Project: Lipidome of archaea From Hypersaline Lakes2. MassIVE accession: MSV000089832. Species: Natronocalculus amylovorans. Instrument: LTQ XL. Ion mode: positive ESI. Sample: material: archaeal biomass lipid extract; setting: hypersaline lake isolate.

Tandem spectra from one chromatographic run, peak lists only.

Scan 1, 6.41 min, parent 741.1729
724.2377 17
723.1824 100
706.3588 6
705.2289 56
687.2903 29
683.3060 8
669.3838 7
665.2809 5
649.1830 5
581.1241 19
563.1116 11
545.1310 5
529.2291 8
517.2236 9
511.1627 10
493.2047 6
451.1910 5
225.2232 13

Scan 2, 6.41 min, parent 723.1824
706.3304 15
705.2729 100
703.2117 4
688.3920 5
687.3350 24
669.3093 5
581.0259 8
567.1691 6
563.1780 13
511.2237 7
493.2823 6

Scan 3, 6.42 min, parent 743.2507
741.3428 12
725.1994 16
724.2797 52
723.2990 100
707.1761 7
706.1863 26
705.2979 45
688.2374 15
687.2908 24
683.1556 10
582.1414 12
581.1606 20
563.1788 13
529.1740 9
517.2420 8
511.1833 8
451.2663 7
225.0675 17

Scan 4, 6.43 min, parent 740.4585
723.1538 100
721.2971 7
705.2403 46
687.1260 27
683.1913 6
669.2208 5
581.1906 22
563.2173 13
545.1955 5
529.1721 10
517.3465 8
511.0625 7
493.1786 6
451.1760 5
421.1833 5
384.1689 6
225.0598 13
206.9922 5

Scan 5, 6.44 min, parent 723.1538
721.2353 5
705.4327 100
704.7368 12
703.2280 11
687.2868 35
581.2440 8
567.2507 6
563.2214 11
521.2949 4
511.3714 7
493.1137 5
225.1527 6

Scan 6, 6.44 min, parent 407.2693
361.1853 25
360.1448 100

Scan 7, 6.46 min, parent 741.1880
724.3947 18
723.2808 100
706.2824 7
705.2690 48
687.2367 29
683.3011 9
669.2161 7
649.2162 7
581.1910 22
563.2242 14
545.2489 7
529.2223 11
517.1514 8
511.1297 10
493.2426 7
451.1423 5
369.0004 5
225.0333 14

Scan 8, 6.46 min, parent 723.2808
706.2242 15
705.1714 100
688.3068 5
687.2821 27
631.2161 6
581.2214 10
563.2336 14
545.2557 7
511.2165 5
493.1299 5

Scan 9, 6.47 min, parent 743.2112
741.3077 11
725.2441 13
724.2167 56
723.2900 100
707.1946 6
706.2358 29
705.2784 45
688.3348 15
687.2770 27
683.1701 11
582.1794 9
581.1478 20
563.1327 14
529.2673 11
517.2027 8
511.2164 7
451.2330 6
225.2000 17

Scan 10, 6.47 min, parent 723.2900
723.2996 14
706.3836 42
705.3254 100
688.3508 17
687.3359 34
670.1739 4
669.2416 5
665.2631 7
631.2955 4
581.1723 11
567.4134 6
564.3489 8
563.3000 13
549.2122 5
545.6236 4
511.1857 10
493.2084 5
225.1344 5

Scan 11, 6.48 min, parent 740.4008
723.3006 100
721.1625 6
705.2531 49
687.2704 25
683.2695 5
669.2949 8
581.1196 19
563.2583 12
549.1370 4
545.1564 4
529.2772 8
517.2379 7
511.1782 9
495.1802 4
493.2470 6
451.2292 6
225.0529 12
207.0772 4

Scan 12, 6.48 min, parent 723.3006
721.3018 5
705.2249 100
703.3380 8
687.1677 36
669.2641 5
665.2943 4
581.2285 7
563.3065 16
545.3617 5
513.2749 4
511.0879 11

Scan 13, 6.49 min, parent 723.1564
721.2576 6
706.3290 27
705.1890 100
688.3984 8
687.2043 34
669.3409 6
665.2742 14
647.2158 9
631.2980 5
583.2511 4
581.1675 12
567.2420 5
565.3701 5
564.2005 4
563.0866 20
545.1807 5
511.1404 11
225.0819 6

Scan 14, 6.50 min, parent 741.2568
724.3119 14
723.2116 100
706.3125 6
705.1905 52
687.2183 29
683.2435 7
669.2116 7
649.2765 5
581.2084 18
563.2396 11
549.2501 4
545.2529 7
529.1262 10
517.2506 8
511.1277 8
493.2003 6
451.2003 6
225.0046 14

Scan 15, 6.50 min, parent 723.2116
706.2745 10
705.2591 100
687.3073 32
669.3229 5
581.1765 7
563.0615 13
545.1642 5
511.0895 7

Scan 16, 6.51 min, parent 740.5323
723.1956 100
721.1658 6
705.2213 44
687.1923 25
683.2670 7
669.3481 5
581.2101 19
563.2217 13
545.2025 6
529.1958 8
517.2482 6
513.1468 5
511.1806 8
493.1922 5
451.2369 6
369.1569 4
225.0544 10
206.9374 5

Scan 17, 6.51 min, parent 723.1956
705.2791 100
687.3969 30
581.1498 7
563.0815 11
545.2677 4
511.3382 10

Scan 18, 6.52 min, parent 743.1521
741.2165 10
725.2709 11
724.2431 52
723.1461 100
706.2036 28
705.1224 49
688.2990 15
687.1977 27
683.1136 9
582.2103 7
581.2206 22
563.2137 13
545.2707 7
529.1429 11
517.3342 7
511.0457 8
451.1872 6
225.1003 16

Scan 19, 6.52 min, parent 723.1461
706.3067 46
705.3063 100
688.3537 15
687.2971 36
631.2530 4
581.2139 9
564.1309 5
563.1698 11
512.2672 5
511.3427 7
495.1190 4
493.1924 5

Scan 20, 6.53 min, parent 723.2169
721.1241 5
706.2200 28
705.2648 100
688.2138 8
687.2480 34
669.2857 7
665.2403 11
647.2157 9
581.1658 12
565.3065 5
563.1263 17
549.0966 5
545.2659 4
511.1820 12
368.3163 5
225.1064 6

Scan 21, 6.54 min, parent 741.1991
724.2814 17
723.2203 100
706.2980 6
705.2249 49
687.2792 26
683.2403 8
669.3929 6
665.2470 5
649.1628 7
581.1488 22
563.0806 13
545.0984 6
529.2825 8
517.2818 7
511.1686 8
493.1961 8
451.2631 6
225.0809 14

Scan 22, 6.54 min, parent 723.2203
706.1324 14
705.1982 100
688.1342 4
687.2751 31
581.2741 5
567.2647 4
563.3049 9
511.2124 7
495.1671 5
493.3006 5

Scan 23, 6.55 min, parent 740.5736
723.2936 100
722.6935 14
705.2104 51
687.2394 33
683.3432 6
669.4727 7
649.1766 5
581.0842 21
563.1735 13
545.1337 8
529.1535 8
517.3309 9
513.1857 5
511.1057 8
495.2038 4
493.2031 7
451.1788 6
225.0394 14

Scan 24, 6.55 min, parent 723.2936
721.3336 6
705.1905 100
687.2432 36
581.2517 8
563.2729 9
511.1789 7
493.2385 4

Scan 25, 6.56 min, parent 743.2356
741.3704 14
725.1915 17
724.2209 66
723.2866 100
707.1782 7
706.2065 31
705.3013 43
688.2474 19
687.3077 26
683.1658 8
582.2145 11
581.2009 19
563.1210 14
529.1964 9
517.1949 7
511.2536 8
493.2259 7
224.9648 17

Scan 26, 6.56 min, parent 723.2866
723.2831 13
706.3596 66
705.2047 100
688.3490 22
687.1939 35
669.3212 5
581.2365 6
564.2615 6
563.1636 12
511.0587 10
493.2343 10
251.1637 5
225.0498 8

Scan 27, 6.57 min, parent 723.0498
706.1918 22
705.2562 100
688.2957 7
687.2186 38
669.2993 6
665.2464 9
647.3285 4
631.2764 4
583.1772 5
581.0895 11
565.3126 5
563.1239 19
545.2513 5
511.1172 11
493.2527 5
449.1027 5
225.0044 5

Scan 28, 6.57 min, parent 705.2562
688.3065 15
687.2803 100
686.5969 10
685.2195 5
669.2763 6
647.2305 6
631.2091 5
565.3003 5
564.3547 5
563.1728 13
549.3447 8
545.1905 6
539.4372 4
537.1661 5
493.2292 4
491.2047 5

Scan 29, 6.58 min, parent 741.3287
724.2996 20
723.3130 100
722.6651 12
706.3358 8
705.2343 55
687.2327 30
683.2420 9
682.4065 7
649.1979 7
581.1371 24
563.1511 15
545.1713 9
529.1856 10
517.1406 8
511.1422 10
493.2808 9
451.2336 7
225.1618 16

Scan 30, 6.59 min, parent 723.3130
706.2482 14
705.2075 100
688.2749 9
687.2949 32
669.2134 5
581.1186 4
563.1652 14
545.2662 4
521.1815 5
495.1512 5
493.1637 6

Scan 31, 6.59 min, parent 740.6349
723.2074 100
705.2465 48
687.2734 28
683.2883 5
669.3436 7
649.1889 5
581.1419 19
563.1093 12
549.1454 4
545.2852 5
529.1926 8
517.2697 7
513.1959 4
511.1911 6
493.1863 6
451.2202 5
369.0939 4
225.0309 12

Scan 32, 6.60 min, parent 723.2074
705.2684 100
687.3209 33
669.3023 5
581.2137 8
563.2325 9
511.1657 10
493.1673 6

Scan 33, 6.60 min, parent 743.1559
741.2836 11
725.2665 11
724.1999 49
723.2219 100
706.2670 26
705.2243 47
688.2391 13
687.2957 22
683.0811 9
582.1998 10
581.1411 20
564.2747 6
563.0850 13
529.1951 12
517.2442 8
511.2751 7
493.1816 8
225.0464 17

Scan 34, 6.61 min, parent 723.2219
706.3691 58
705.1984 100
688.3035 22
687.4028 28
686.7516 5
669.2489 6
581.1967 8
567.3349 5
564.2419 6
563.2280 12
545.4103 5
511.1124 12
493.1802 6
225.1026 4
221.0100 5

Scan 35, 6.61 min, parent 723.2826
706.2054 32
705.2205 100
688.2567 8
687.2891 38
669.2675 5
665.2980 12
647.3646 7
631.2383 5
609.3026 4
583.2130 5
581.1841 13
565.3561 4
563.0960 18
545.1235 7
511.1635 11
493.1744 5
224.9582 9

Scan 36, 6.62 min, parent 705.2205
703.2933 4
688.3319 32
687.3112 100
669.3708 10
647.3875 4
631.3193 4
567.2634 8
565.3002 6
564.2103 5
563.2333 12
549.2383 10
547.2533 5
545.3048 9
496.8156 4
495.1499 6
493.2761 7

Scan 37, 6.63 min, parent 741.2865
724.2942 16
723.2670 100
706.3797 8
705.2430 51
687.2840 30
683.1688 11
682.1756 6
669.3808 6
649.2468 6
581.0825 22
563.0982 14
545.2117 6
529.2020 8
517.2374 7
511.1287 9
493.2077 7
451.3519 6
225.0222 15

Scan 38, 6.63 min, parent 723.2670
706.2501 18
705.2276 100
703.4824 4
687.3371 33
581.1474 10
564.2707 5
563.1548 18
511.2236 8
495.1432 5
423.2749 4
225.1081 5

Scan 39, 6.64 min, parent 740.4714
723.1614 100
721.2983 8
705.2061 54
687.2540 30
683.2103 6
682.2232 9
681.3309 6
669.2599 7
649.2569 5
581.1806 19
563.1984 11
549.3001 5
545.3500 8
529.1065 9
517.1915 5
511.2162 7
493.2625 6
225.0336 11

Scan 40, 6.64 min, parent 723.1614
721.3289 6
705.2689 100
704.1591 5
703.2996 4
687.2924 35
669.2747 5
581.2713 6
567.2615 6
563.3507 12
549.2825 6
511.1969 10
493.1327 4
206.9861 4

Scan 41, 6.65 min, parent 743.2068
741.2934 10
725.3525 14
724.2293 61
723.1887 100
706.2499 28
705.2028 44
688.2552 17
687.1424 24
683.0519 10
649.2673 8
582.2377 10
581.2016 20
563.2538 11
545.2960 7
529.2199 8
517.2746 8
511.1760 9
225.0042 18

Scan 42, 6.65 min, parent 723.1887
706.2098 54
705.2524 100
688.3216 16
687.3222 22
581.3959 7
563.0490 14
511.2220 6
493.2245 6

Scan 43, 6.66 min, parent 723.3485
706.3415 37
705.2195 100
704.6015 11
688.3939 11
687.2454 40
669.3022 7
665.2070 10
647.3708 6
631.2297 5
629.2525 4
581.1352 13
565.2538 4
563.2247 19
549.2104 6
545.2752 6
511.2420 10
493.3233 5
225.0081 8

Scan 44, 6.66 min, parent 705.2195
688.2430 39
687.1677 100
669.3357 9
631.3164 10
613.2592 5
591.2206 5
565.1309 7
564.2915 7
563.1622 13
549.2999 8
545.0740 6
539.2667 5
511.2708 8
509.1110 5
495.2045 4
493.1565 9
491.1132 5
479.2793 4

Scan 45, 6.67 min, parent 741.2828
724.2430 19
723.2269 100
722.5928 13
706.2770 9
705.2026 53
687.2412 30
683.2847 11
682.1733 9
669.2033 7
649.2319 10
581.2465 20
563.1854 13
545.2708 7
529.0742 11
517.2393 8
511.1282 11
451.1749 7
224.9665 16

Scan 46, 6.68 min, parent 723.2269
706.1982 13
705.2653 100
688.0812 6
687.2166 25
669.3250 6
581.1450 9
563.2163 11
549.3017 6
511.2042 8
225.1019 4

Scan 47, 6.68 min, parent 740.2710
723.3931 100
722.7750 32
721.2349 9
705.2947 51
704.6757 7
687.2916 33
683.3536 8
682.2686 13
664.2623 6
581.1627 21
563.1678 13
545.2361 10
529.1364 11
517.3928 7
511.2188 9
493.2925 7
451.2667 8
225.0401 15

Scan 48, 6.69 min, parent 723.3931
721.3885 10
705.2383 100
703.4357 6
687.2368 31
669.3132 4
581.3577 4
567.1389 7
563.2443 10
511.3177 7

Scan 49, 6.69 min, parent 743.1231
741.3203 9
725.2761 8
724.2820 51
723.2289 100
706.2211 26
705.2202 45
688.2451 13
687.2336 26
683.2244 8
649.2300 7
582.2667 6
581.2033 23
563.1976 14
529.1862 9
517.3105 8
511.0644 7
451.2754 7
224.9643 17

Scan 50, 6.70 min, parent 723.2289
706.2312 40
705.2481 100
688.3035 12
687.2709 30
581.1811 5
563.1448 18
511.3404 12

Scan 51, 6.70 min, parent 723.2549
706.1931 28
705.1551 100
688.2801 11
687.1524 36
669.2578 6
665.2442 8
647.3467 8
583.2333 4
581.1680 11
565.2004 5
563.1220 18
549.1785 5
511.1476 13
493.2764 5
225.1250 6

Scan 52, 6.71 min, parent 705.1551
688.3264 30
687.3201 100
669.4737 16
647.2863 7
631.2064 6
565.3204 11
563.1632 17
549.1629 7
547.2828 5
545.3321 6
521.2615 4
495.3676 5
431.1524 5

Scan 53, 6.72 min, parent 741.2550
724.2161 23
723.1208 100
706.2958 12
705.1501 48
687.1486 26
683.1748 11
682.2565 12
669.2786 7
649.3030 7
647.2886 6
581.1500 22
563.1380 13
529.1249 9
517.2137 9
511.2094 9
493.1401 6
451.2726 6
225.0637 16

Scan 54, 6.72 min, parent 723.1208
706.3901 14
705.1564 100
687.2618 33
669.2831 5
581.2850 7
567.2621 6
563.2236 10
549.1263 7
511.1217 9
493.1055 5

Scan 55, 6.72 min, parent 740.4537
723.2289 100
721.2569 6
705.2170 47
687.3183 28
683.2211 6
682.1904 10
669.2224 6
649.2791 5
581.0211 20
563.1926 12
545.3591 7
529.1920 9
517.2109 6
511.1528 10
495.1590 5
493.2274 7
451.0677 5
225.0444 14

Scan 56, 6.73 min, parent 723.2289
721.4116 5
705.2466 100
703.2587 4
687.3555 29
669.4318 4
581.0667 9
563.2300 11
511.2573 6

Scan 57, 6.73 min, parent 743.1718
741.2225 11
725.3507 9
724.3160 58
723.1701 100
706.2852 27
705.1910 45
688.3065 14
687.1959 26
683.1989 10
649.3498 7
582.2278 9
581.2787 20
563.1993 12
545.2279 7
529.0612 10
517.1838 8
511.1438 7
225.0703 17

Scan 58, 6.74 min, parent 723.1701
706.2480 60
705.2458 100
688.3282 17
687.3812 30
686.6788 9
582.3100 5
581.1656 12
567.1038 4
564.3214 5
563.2253 16
549.2161 6
545.0819 6
540.8131 5
511.2696 8
493.3225 6
447.1747 4
317.2257 4
225.1001 4

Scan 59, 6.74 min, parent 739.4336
737.2127 15
723.3403 100
722.2395 5
721.2344 29
720.1957 9
705.3522 34
703.3484 9
687.3376 19
681.2021 11
680.2354 16
679.1371 7
663.2053 6
646.4241 5
581.3522 10
579.1425 8
563.1740 7
511.2458 6
369.1786 5

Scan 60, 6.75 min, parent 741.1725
724.2293 17
723.2419 100
722.6015 13
705.2586 59
687.2758 30
683.2477 12
682.1586 12
669.3500 6
664.2464 6
649.2272 6
581.1416 21
563.2446 14
545.2029 7
529.1042 12
517.3053 8
511.1778 10
493.2390 7
225.1490 16

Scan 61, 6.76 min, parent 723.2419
723.2505 18
706.4183 11
705.1657 100
703.3647 6
687.2647 34
581.2579 5
567.4001 4
563.2663 14
549.3478 6
511.1594 11
493.2738 4

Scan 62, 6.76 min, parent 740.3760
723.2202 100
721.3356 6
705.2674 50
687.2711 22
683.2587 6
682.2059 8
681.4114 5
649.1451 5
581.1395 20
563.0894 13
545.2528 5
529.2442 10
517.2821 6
511.2278 9
493.2366 6
451.2632 5
369.2896 5
225.1317 11

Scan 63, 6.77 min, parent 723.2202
723.2180 21
721.1757 6
705.3251 100
687.2828 34
669.2563 5
581.2806 5
563.1362 10
549.2732 6
511.2076 8
495.1695 4
493.2821 10

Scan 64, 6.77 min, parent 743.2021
741.2498 11
725.2316 14
724.2319 59
723.2144 100
707.2673 7
706.2000 29
705.2492 47
688.2377 16
687.2621 25
683.1283 13
582.1811 11
581.0656 18
564.3059 8
563.0432 11
529.2117 12
511.1280 9
451.1836 7
225.0833 17

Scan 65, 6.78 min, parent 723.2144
706.2558 46
705.2435 100
688.2690 18
687.2953 29
669.2595 5
581.1285 6
567.2199 6
564.2128 6
563.2128 12
511.1763 8
494.9669 4
225.1050 4

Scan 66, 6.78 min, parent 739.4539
737.3386 10
723.4003 100
722.7250 20
721.3229 47
720.2681 11
705.2654 50
703.2725 13
687.3881 10
685.3741 7
682.2890 8
681.2920 12
680.1863 11
663.1998 9
581.2531 18
578.9182 11
529.2642 7
527.1342 8
225.1033 8

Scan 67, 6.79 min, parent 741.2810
724.3531 20
723.2626 100
706.2271 10
705.2187 51
687.2739 25
683.1819 11
682.1562 11
669.2918 7
649.2819 7
581.1193 21
563.2155 12
545.2490 7
529.1918 10
517.1226 9
511.2042 11
451.2722 6
420.9760 6
225.1378 16

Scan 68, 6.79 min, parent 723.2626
706.1871 13
705.1575 100
687.2570 29
581.1776 6
563.2332 10
549.1999 4
545.2244 4
513.2068 6
511.2438 7

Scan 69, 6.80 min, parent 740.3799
723.1469 100
721.3509 5
705.3018 43
687.2742 24
683.2281 6
682.2918 7
681.5157 7
669.3005 5
635.3120 4
581.1799 16
563.2820 11
545.2791 6
529.2217 6
517.2685 6
511.1322 6
493.0765 7
451.2794 5
224.9805 12

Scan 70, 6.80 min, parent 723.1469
705.2372 100
703.2560 9
687.2477 28
669.4419 5
581.1302 8
563.3212 14
511.1376 8

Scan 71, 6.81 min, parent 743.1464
741.3057 11
725.2094 10
724.2851 49
723.2902 100
706.3013 25
705.3026 50
688.3276 14
687.2863 26
683.1561 10
582.2446 8
581.0770 22
564.1863 6
563.1669 13
529.2541 12
517.1644 8
511.1728 8
451.3029 7
225.1141 18

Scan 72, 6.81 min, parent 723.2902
706.3024 47
705.2347 100
688.4084 20
687.2357 35
581.2803 10
563.1872 16
549.2697 4
511.2489 7
493.0795 6
225.0816 5

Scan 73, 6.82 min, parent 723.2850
706.3397 32
705.2039 100
703.3114 5
688.4039 10
687.2610 32
669.2322 6
665.2517 9
647.2949 6
631.2806 5
583.2322 5
581.1616 10
563.2198 16
545.2837 5
511.0147 12
493.1673 5
431.2650 4
225.1243 6

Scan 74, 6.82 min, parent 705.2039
703.3732 8
688.3751 23
687.1996 100
669.3031 12
647.2874 6
631.3064 5
563.3051 9
545.2161 7
511.1537 5
493.1842 4
